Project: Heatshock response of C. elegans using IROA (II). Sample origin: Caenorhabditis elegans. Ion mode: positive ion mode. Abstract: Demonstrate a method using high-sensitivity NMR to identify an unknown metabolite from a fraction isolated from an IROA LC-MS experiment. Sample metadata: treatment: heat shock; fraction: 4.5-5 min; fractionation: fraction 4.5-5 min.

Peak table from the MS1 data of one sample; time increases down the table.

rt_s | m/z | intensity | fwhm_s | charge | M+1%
51 | 144.033 | 8.3e5 | 3 | - | -
51 | 176.981 | 8.2e5 | 4 | - | -
51 | 207.154 | 7.8e5 | 2 | - | -
51 | 172.952 | 7.8e5 | 4 | - | -
51 | 224.078 | 7.1e5 | 3 | - | -
51 | 245.197 | 7.0e5 | 2 | - | -
51 | 329.943 | 6.8e5 | 3 | - | -
51 | 199.127 | 6.7e5 | 2 | - | -
51 | 119.993 | 6.5e5 | 3 | - | -
51 | 79.086 | 6.3e5 | 2 | - | -
51 | 131.501 | 6.3e5 | 3 | - | -
51 | 211.941 | 6.2e5 | 4 | - | -
51 | 220.968 | 6.0e5 | 3 | - | -
51 | 195.968 | 5.6e5 | 4 | - | -
51 | 258.925 | 5.4e5 | 2 | - | -
51 | 171.186 | 5.2e5 | 2 | - | -
51 | 256.234 | 4.9e5 | 2 | - | -
51 | 121.012 | 4.8e5 | 4 | - | -
51 | 112.007 | 4.8e5 | 3 | - | -
51 | 269.976 | 4.7e5 | 3 | - | -
52 | 188.087 | 5.5e6 | 3 | - | -
52 | 148.004 | 2.5e6 | 3 | 1 | 9
52 | 187.083 | 1.9e6 | 3 | - | -
52 | 131.930 | 1.9e6 | 4 | - | -
52 | 206.055 | 9.0e5 | 3 | - | -
52 | 120.102 | 8.6e5 | 2 | - | -
52 | 206.150 | 6.2e5 | 2 | - | -
52 | 211.072 | 6.0e5 | 3 | - | -
52 | 120.966 | 5.6e5 | 4 | - | -
52 | 169.986 | 5.3e5 | 3 | - | -
52 | 255.231 | 4.3e5 | 2 | - | -
52 | 188.176 | 4.6e6 | 2 | - | -
52 | 195.199 | 3.0e6 | 2 | - | -
52 | 197.206 | 2.6e6 | 2 | - | -
52 | 189.179 | 2.3e6 | 2 | - | -
52 | 150.113 | 2.1e6 | 3 | - | -
52 | 196.203 | 2.0e6 | 2 | - | -
52 | 190.182 | 1.9e6 | 2 | - | -
52 | 194.196 | 1.2e6 | 2 | - | -
52 | 191.186 | 8.8e5 | 2 | - | -
52 | 133.927 | 6.4e5 | 4 | - | -
52 | 193.192 | 5.7e5 | 2 | - | -
52 | 135.048 | 5.5e5 | 3 | - | -
52 | 192.189 | 5.3e5 | 2 | - | -
52 | 154.942 | 5.1e5 | 4 | - | -
52 | 221.080 | 4.5e6 | 3 | - | -
52 | 134.045 | 3.3e6 | 3 | 1 | 5
52 | 149.940 | 3.3e6 | 4 | - | -
52 | 220.077 | 2.0e6 | 3 | - | -
52 | 217.066 | 1.8e6 | 3 | - | -
52 | 172.957 | 1.8e6 | 4 | - | -
52 | 126.924 | 1.7e6 | 4 | - | -
52 | 108.914 | 1.4e6 | 4 | - | -
52 | 238.045 | 1.1e6 | 3 | - | -
52 | 243.062 | 1.1e6 | 3 | - | -
52 | 151.937 | 1.1e6 | 4 | - | -
52 | 219.073 | 7.4e5 | 3 | - | -
52 | 241.129 | 7.3e5 | 3 | - | -
52 | 229.907 | 6.4e5 | 3 | - | -
52 | 218.070 | 6.0e5 | 4 | - | -
52 | 128.921 | 5.7e5 | 4 | - | -
52 | 246.156 | 4.9e5 | 3 | - | -
52 | 110.911 | 4.6e5 | 4 | - | -
53 | 98.984 | 4.2e6 | 4 | - | -
53 | 182.145 | 1.3e6 | 3 | - | -
53 | 151.090 | 1.2e6 | 3 | - | -
53 | 173.021 | 7.0e5 | 4 | - | -
53 | 174.008 | 6.1e5 | 3 | - | -
53 | 177.129 | 5.3e5 | 2 | - | -
53 | 148.080 | 4.3e6 | 3 | 1 | 8
53 | 152.093 | 2.3e6 | 3 | - | -
53 | 243.183 | 6.3e5 | 2 | - | -
53 | 356.105 | 5.8e5 | 3 | - | -
53 | 237.090 | 5.0e5 | 3 | - | -
53 | 247.040 | 4.9e5 | 4 | - | -
54 | 243.026 | 2.5e6 | 5 | - | -
54 | 261.037 | 1.7e6 | 5 | 1 | 31
54 | 283.019 | 1.7e6 | 5 | - | -
54 | 289.039 | 1.2e6 | 4 | - | -
54 | 142.048 | 1.0e6 | 3 | - | -
54 | 248.043 | 9.2e5 | 5 | - | -
54 | 288.036 | 7.6e5 | 5 | - | -
54 | 248.200 | 6.6e5 | 2 | - | -
54 | 284.022 | 5.9e5 | 4 | - | -
54 | 350.085 | 5.7e5 | 3 | - | -
54 | 169.058 | 5.1e5 | 3 | - | -
54 | 137.082 | 4.5e5 | 3 | - | -
54 | 121.069 | 5.1e6 | 3 | 1 | 8
54 | 264.130 | 5.1e6 | 3 | - | -
54 | 150.067 | 2.0e6 | 2 | - | -
54 | 249.046 | 1.6e6 | 5 | - | -
54 | 262.124 | 1.3e6 | 3 | - | -
54 | 267.057 | 9.8e5 | 5 | - | -
54 | 244.030 | 8.1e5 | 4 | 1 | 26
54 | 132.066 | 7.8e5 | 3 | - | -
54 | 263.127 | 2.6e6 | 3 | - | -
54 | 74.060 | 2.0e6 | 5 | 1 | 12
54 | 123.076 | 2.0e6 | 3 | - | -
54 | 280.092 | 1.8e6 | 3 | - | -
54 | 113.000 | 1.6e6 | 4 | - | -
54 | 288.119 | 7.7e5 | 3 | - | -
54 | 281.095 | 6.9e5 | 3 | - | -
54 | 287.115 | 6.7e5 | 4 | - | -
54 | 77.070 | 4.9e5 | 3 | - | -
54 | 270.967 | 4.6e5 | 3 | - | -
54 | 131.056 | 4.3e5 | 3 | - | -
54 | 169.045 | 4.2e5 | 5 | - | -
55 | 154.084 | 1.4e6 | 3 | - | -
55 | 102.055 | 4.2e6 | 4 | - | -
55 | 164.128 | 3.3e6 | 3 | - | -
55 | 106.068 | 1.6e6 | 4 | - | -
55 | 132.057 | 1.0e6 | 5 | - | -
55 | 177.032 | 6.6e5 | 5 | - | -
55 | 134.118 | 5.2e5 | 4 | - | -
55 | 131.053 | 3.1e6 | 4 | - | -
55 | 204.117 | 2.2e6 | 4 | - | -
55 | 203.114 | 1.5e6 | 4 | - | -
55 | 207.066 | 1.3e6 | 4 | - | -
55 | 84.044 | 1.2e6 | 4 | - | -
55 | 103.058 | 7.9e5 | 4 | - | -
55 | 104.111 | 7.5e5 | 2 | - | -
55 | 105.065 | 7.3e5 | 3 | - | -
55 | 157.538 | 6.1e5 | 4 | - | -
55 | 88.058 | 5.8e5 | 3 | - | -
55 | 147.118 | 4.3e5 | 2 | - | -
55 | 133.034 | 4.1e5 | 4 | - | -
56 | 198.097 | 5.2e6 | 4 | 1 | 24
56 | 135.067 | 4.3e6 | 3 | - | -
56 | 209.073 | 3.8e6 | 4 | - | -
56 | 208.069 | 2.7e6 | 4 | - | -
56 | 221.186 | 2.5e6 | 3 | - | -
56 | 134.063 | 2.5e6 | 3 | - | -
56 | 170.042 | 2.2e6 | 3 | 1 | 21
56 | 226.203 | 2.0e6 | 3 | 1 | 20
56 | 180.087 | 1.8e6 | 4 | 1 | 23
56 | 205.068 | 1.3e6 | 3 | - | -
56 | 225.199 | 1.3e6 | 3 | - | -
56 | 175.059 | 9.9e5 | 3 | - | -
56 | 145.050 | 9.2e5 | 5 | - | -
56 | 206.063 | 8.3e5 | 4 | - | -
56 | 202.111 | 8.1e5 | 4 | - | -
56 | 174.056 | 5.6e5 | 3 | - | -
56 | 156.518 | 5.4e5 | 4 | - | -
56 | 140.032 | 5.3e5 | 3 | - | -
56 | 185.103 | 5.2e5 | 4 | - | -
56 | 230.216 | 4.8e5 | 3 | - | -
56 | 270.040 | 4.8e5 | 4 | - | -
56 | 119.092 | 1.3e6 | 3 | - | -
56 | 183.086 | 9.3e5 | 3 | - | -
56 | 222.189 | 8.8e5 | 3 | - | -
56 | 142.541 | 8.6e5 | 4 | - | -
56 | 142.039 | 7.5e5 | 4 | - | -
56 | 186.107 | 6.3e5 | 3 | - | -
56 | 201.107 | 5.7e5 | 4 | - | -
56 | 224.196 | 5.1e5 | 3 | - | -
56 | 240.182 | 4.9e6 | 2 | 1 | 15
56 | 236.168 | 1.8e6 | 2 | 1 | 28
56 | 130.526 | 1.3e6 | 5 | - | -
56 | 244.195 | 1.0e6 | 2 | - | -
56 | 83.022 | 9.8e5 | 3 | - | -
56 | 245.199 | 7.9e5 | 2 | - | -
56 | 243.192 | 6.3e5 | 2 | - | -
56 | 271.043 | 6.1e5 | 4 | - | -
56 | 133.536 | 5.4e5 | 4 | - | -
56 | 85.028 | 5.4e5 | 5 | - | -
56 | 266.026 | 5.1e5 | 4 | - | -
56 | 129.055 | 4.9e5 | 15 | - | -
56 | 247.985 | 4.7e5 | 3 | - | -
57 | 239.179 | 2.7e6 | 2 | - | -
57 | 280.995 | 2.5e6 | 4 | 1 | 26
57 | 139.531 | 2.0e6 | 4 | - | -
57 | 160.964 | 1.9e6 | 3 | - | -
57 | 287.015 | 1.1e6 | 4 | - | -
57 | 238.175 | 9.1e5 | 2 | - | -
57 | 124.109 | 6.2e5 | 4 | - | -
57 | 127.039 | 6.2e5 | 6 | - | -
57 | 128.023 | 4.9e5 | 4 | - | -
57 | 104.071 | 3.4e6 | 3 | - | -
57 | 144.992 | 2.2e6 | 3 | - | -
57 | 265.023 | 1.6e6 | 4 | - | -
57 | 178.975 | 1.4e6 | 3 | - | -
57 | 163.003 | 1.1e6 | 3 | - | -
57 | 119.084 | 1.0e6 | 3 | - | -
57 | 286.012 | 8.1e5 | 4 | - | -
57 | 105.074 | 6.6e5 | 3 | - | -
57 | 87.044 | 6.3e5 | 3 | - | -
57 | 201.991 | 5.8e5 | 3 | - | -
57 | 86.060 | 5.1e5 | 4 | - | -
57 | 176.139 | 4.7e5 | 4 | - | -
57 | 176.103 | 2.4e6 | 3 | 1 | 11
57 | 159.076 | 8.9e5 | 3 | - | -
57 | 166.053 | 5.0e5 | 4 | - | -
58 | 153.091 | 4.5e5 | 155 | - | -
58 | 145.085 | 2.6e6 | 4 | - | -
58 | 257.147 | 2.5e6 | 4 | - | -
58 | 262.164 | 2.5e6 | 3 | 1 | 16
58 | 139.963 | 2.1e6 | 47 | - | -
58 | 167.129 | 2.1e6 | 4 | - | -
58 | 144.082 | 1.5e6 | 4 | - | -
58 | 146.938 | 1.3e6 | 45 | - | -
58 | 189.135 | 1.3e6 | 4 | - | -
58 | 261.161 | 1.2e6 | 3 | - | -
58 | 258.150 | 8.6e5 | 3 | 1 | 26
58 | 196.158 | 6.4e5 | 3 | - | -
58 | 195.155 | 5.4e5 | 5 | - | -
58 | 143.078 | 5.1e5 | 4 | - | -
58 | 166.126 | 4.7e5 | 4 | - | -
58 | 190.138 | 4.6e5 | 4 | - | -
58 | 266.177 | 4.5e5 | 3 | - | -
58 | 306.213 | 4.1e5 | 2 | - | -
58 | 254.209 | 6.4e5 | 3 | - | -
58 | 100.932 | 5.2e5 | 43 | - | -
58 | 118.095 | 4.6e5 | 4 | - | -
59 | 249.192 | 5.8e5 | 3 | - | -
59 | 137.527 | 4.9e5 | 3 | - | -
59 | 185.047 | 3.1e6 | 3 | - | -
59 | 164.071 | 2.3e6 | 3 | - | -
59 | 128.521 | 2.1e6 | 3 | - | -
59 | 130.528 | 2.0e6 | 3 | - | -
59 | 123.076 | 1.7e6 | 3 | - | -
59 | 116.046 | 1.5e6 | 3 | - | -
59 | 160.055 | 1.5e6 | 3 | - | -
59 | 119.056 | 1.4e6 | 3 | - | -
59 | 258.976 | 1.0e6 | 3 | 1 | 28
59 | 262.989 | 1.0e6 | 3 | - | -
59 | 186.053 | 9.4e5 | 3 | - | -
59 | 182.040 | 9.4e5 | 3 | - | -
59 | 184.043 | 7.7e5 | 2 | - | -
59 | 122.072 | 6.3e5 | 3 | - | -
59 | 131.031 | 5.9e5 | 3 | - | -
59 | 180.031 | 5.6e5 | 2 | - | -
59 | 139.533 | 4.9e5 | 3 | - | -
59 | 130.026 | 4.8e5 | 3 | - | -
59 | 142.036 | 4.7e5 | 3 | - | -
59 | 212.113 | 4.5e5 | 4 | - | -
60 | 177.007 | 4.8e6 | 3 | 1 | 4
60 | 136.127 | 4.5e6 | 4 | - | -
60 | 120.103 | 4.5e6 | 4 | - | -
60 | 181.033 | 3.5e6 | 3 | 1 | 12
60 | 116.090 | 2.4e6 | 4 | 1 | 15
60 | 160.058 | 2.2e6 | 3 | 1 | 18
60 | 196.064 | 1.6e6 | 3 | - | -
60 | 119.100 | 1.4e6 | 4 | - | -
60 | 147.169 | 1.1e6 | 20 | - | -
60 | 243.004 | 1.0e6 | 3 | - | -
60 | 145.026 | 9.1e5 | 2 | - | -
60 | 247.017 | 8.9e5 | 3 | - | -
60 | 98.060 | 7.4e5 | 4 | - | -
60 | 156.042 | 7.0e5 | 6 | - | -
60 | 140.029 | 5.9e5 | 3 | - | -
60 | 129.025 | 5.7e5 | 3 | - | -
60 | 197.067 | 4.8e5 | 3 | - | -
60 | 117.052 | 4.8e5 | 3 | - | -
60 | 155.030 | 4.6e5 | 3 | - | -
60 | 161.030 | 4.5e5 | 3 | - | -
60 | 84.015 | 4.4e5 | 3 | - | -
60 | 117.013 | 4.4e5 | 2 | - | -
60 | 115.037 | 2.0e6 | 3 | - | -
60 | 95.523 | 1.9e6 | 3 | - | -
60 | 112.028 | 9.3e5 | 2 | - | -
60 | 154.095 | 9.2e5 | 3 | - | -
60 | 202.084 | 8.8e5 | 3 | - | -
60 | 147.033 | 8.5e5 | 2 | - | -
60 | 191.972 | 5.8e5 | 3 | - | -
60 | 190.984 | 4.4e5 | 3 | - | -
60 | 309.031 | 4.2e5 | 2 | - | -
60 | 93.055 | 7.5e5 | 4 | - | -
60 | 86.518 | 5.6e5 | 3 | - | -
61 | 153.189 | 2.2e6 | 20 | - | -
61 | 173.043 | 1.8e6 | 4 | 2 | 13
61 | 345.078 | 1.1e6 | 4 | 1 | 15
61 | 152.185 | 1.0e6 | 20 | - | -
61 | 75.044 | 4.1e5 | 4 | - | -
61 | 108.084 | 2.4e6 | 3 | - | -
61 | 107.081 | 5.5e5 | 4 | - | -
61 | 237.063 | 4.9e5 | 2 | - | -
61 | 115.073 | 1.8e6 | 3 | - | -
61 | 143.086 | 4.8e5 | 3 | - | -
62 | 146.165 | 3.0e6 | 20 | - | -
62 | 114.066 | 2.2e6 | 3 | - | -
62 | 116.079 | 5.2e5 | 2 | - | -
62 | 112.051 | 4.6e5 | 5 | - | -
62 | 366.170 | 4.4e5 | 4 | - | -
62 | 361.154 | 3.7e6 | 4 | 1 | 32
62 | 372.190 | 2.8e6 | 4 | - | -
62 | 134.083 | 7.5e5 | 1 | - | -
62 | 325.113 | 7.2e5 | 4 | - | -
62 | 200.546 | 6.8e5 | 4 | - | -
62 | 367.616 | 4.2e5 | 3 | - | -
63 | 365.106 | 4.5e6 | 4 | - | -
63 | 371.187 | 4.3e6 | 4 | - | -
63 | 370.184 | 3.9e6 | 4 | - | -
63 | 211.552 | 3.1e6 | 4 | 1 | 16
63 | 369.180 | 2.9e6 | 4 | - | -
63 | 376.142 | 2.7e6 | 4 | - | -
63 | 366.109 | 2.5e6 | 4 | 1 | 37
63 | 375.139 | 2.0e6 | 4 | - | -
63 | 377.146 | 1.8e6 | 4 | - | -
63 | 374.136 | 1.7e6 | 4 | - | -
63 | 368.177 | 1.7e6 | 4 | - | -
63 | 212.054 | 1.7e6 | 4 | 2 | 29
63 | 216.569 | 1.6e6 | 4 | - | -
63 | 156.150 | 1.3e6 | 12 | - | -
63 | 373.133 | 1.1e6 | 4 | - | -
63 | 443.048 | 1.1e6 | 4 | - | -
63 | 157.153 | 9.6e5 | 11 | 1 | 16
63 | 367.174 | 9.0e5 | 4 | - | -
63 | 427.076 | 7.0e5 | 4 | 1 | 45
63 | 372.129 | 6.9e5 | 4 | - | -
63 | 205.061 | 6.2e5 | 4 | - | -
63 | 444.052 | 6.1e5 | 4 | 1 | 28
63 | 206.064 | 6.0e5 | 4 | - | -
63 | 453.082 | 5.8e5 | 4 | - | -
63 | 455.089 | 5.5e5 | 4 | - | -
63 | 452.078 | 5.0e5 | 4 | - | -
63 | 217.071 | 1.9e6 | 4 | - | -
63 | 200.044 | 1.4e6 | 4 | 1 | 15
63 | 217.572 | 1.3e6 | 4 | - | -
63 | 133.105 | 8.6e5 | 3 | - | -
63 | 137.119 | 8.3e5 | 3 | - | -
63 | 215.566 | 7.5e5 | 4 | - | -
63 | 205.563 | 7.3e5 | 4 | - | -
63 | 250.099 | 6.6e5 | 4 | - | -
63 | 204.559 | 4.6e5 | 4 | - | -
63 | 132.102 | 2.9e6 | 3 | - | -
63 | 138.122 | 2.5e6 | 3 | - | -
63 | 216.067 | 1.1e6 | 5 | - | -
63 | 454.085 | 6.7e5 | 4 | - | -
63 | 215.995 | 5.7e5 | 4 | - | -
63 | 162.170 | 5.0e5 | 11 | - | -
63 | 249.096 | 4.2e5 | 4 | - | -
64 | 118.077 | 4.8e6 | 3 | - | -
64 | 70.065 | 1.6e6 | 3 | - | -
64 | 252.106 | 1.1e6 | 4 | - | -
64 | 133.080 | 4.7e6 | 3 | - | -
64 | 122.119 | 3.3e6 | 3 | - | -
64 | 134.083 | 3.3e6 | 3 | - | -
64 | 138.055 | 2.8e6 | 4 | 1 | 14
64 | 135.087 | 2.4e6 | 3 | - | -
64 | 138.053 | 1.8e6 | 3 | - | -
64 | 163.173 | 1.1e6 | 12 | - | -
64 | 251.103 | 9.7e5 | 4 | - | -
64 | 118.106 | 9.1e5 | 3 | - | -
64 | 244.079 | 9.0e5 | 5 | - | -
64 | 74.079 | 8.6e5 | 3 | - | -
64 | 136.090 | 8.5e5 | 3 | - | -
64 | 143.069 | 7.8e5 | 3 | - | -
64 | 160.097 | 6.9e5 | 3 | - | -
64 | 152.071 | 6.8e5 | 3 | - | -
64 | 160.037 | 6.4e5 | 3 | - | -
64 | 346.009 | 6.1e5 | 4 | - | -
64 | 104.089 | 5.6e5 | 3 | - | -
64 | 119.109 | 5.3e5 | 3 | - | -
64 | 105.093 | 1.2e6 | 3 | - | -
64 | 100.076 | 9.3e5 | 4 | - | -
64 | 136.048 | 9.2e5 | 4 | - | -
64 | 155.062 | 6.5e5 | 4 | - | -
65 | 154.059 | 2.5e6 | 4 | - | -
65 | 164.083 | 6.6e5 | 1 | - | -
65 | 156.065 | 5.0e5 | 4 | - | -
65 | 149.128 | 7.5e5 | 4 | - | -
65 | 161.092 | 4.7e5 | 5 | - | -
65 | 200.176 | 4.6e5 | 5 | - | -
65 | 88.023 | 2.0e6 | 12 | - | -
65 | 150.086 | 1.7e6 | 3 | - | -
65 | 166.090 | 1.2e6 | 3 | - | -
65 | 207.199 | 4.5e5 | 5 | - | -
66 | 163.079 | 5.2e6 | 3 | - | -
66 | 144.066 | 2.0e6 | 3 | - | -
66 | 149.082 | 7.0e5 | 3 | - | -
66 | 145.069 | 6.8e5 | 3 | - | -
66 | 190.078 | 5.5e5 | 3 | - | -
66 | 489.115 | 4.9e5 | 5 | - | -
66 | 184.058 | 4.8e5 | 3 | - | -
66 | 203.186 | 4.2e5 | 5 | - | -
66 | 173.092 | 3.3e6 | 2 | - | -
66 | 197.123 | 2.3e6 | 3 | - | -
66 | 147.121 | 1.8e6 | 3 | 1 | 19
66 | 153.141 | 1.6e6 | 3 | - | -
66 | 152.138 | 1.0e6 | 3 | - | -
66 | 142.959 | 7.7e5 | 44 | - | -
66 | 277.089 | 6.7e5 | 3 | - | -
66 | 213.085 | 6.2e5 | 3 | - | -
66 | 175.099 | 4.5e5 | 3 | - | -
66 | 146.118 | 4.5e6 | 3 | - | -
66 | 198.126 | 4.3e6 | 3 | - | -
66 | 192.106 | 2.7e6 | 3 | - | -
66 | 174.096 | 1.3e6 | 3 | - | -
66 | 196.119 | 1.2e6 | 3 | - | -
66 | 179.112 | 1.1e6 | 3 | - | -
66 | 200.972 | 1.1e6 | 46 | - | -
66 | 193.110 | 9.1e5 | 3 | 1 | 21
66 | 187.058 | 5.1e5 | 4 | - | -
66 | 157.102 | 4.3e5 | 3 | - | -
67 | 180.116 | 1.8e6 | 3 | - | -
67 | 202.016 | 5.9e5 | 46 | - | -
67 | 264.034 | 4.6e5 | 4 | - | -
67 | 134.027 | 3.3e6 | 3 | - | -
67 | 137.037 | 2.9e6 | 3 | - | -
67 | 157.974 | 1.3e6 | 46 | - | -
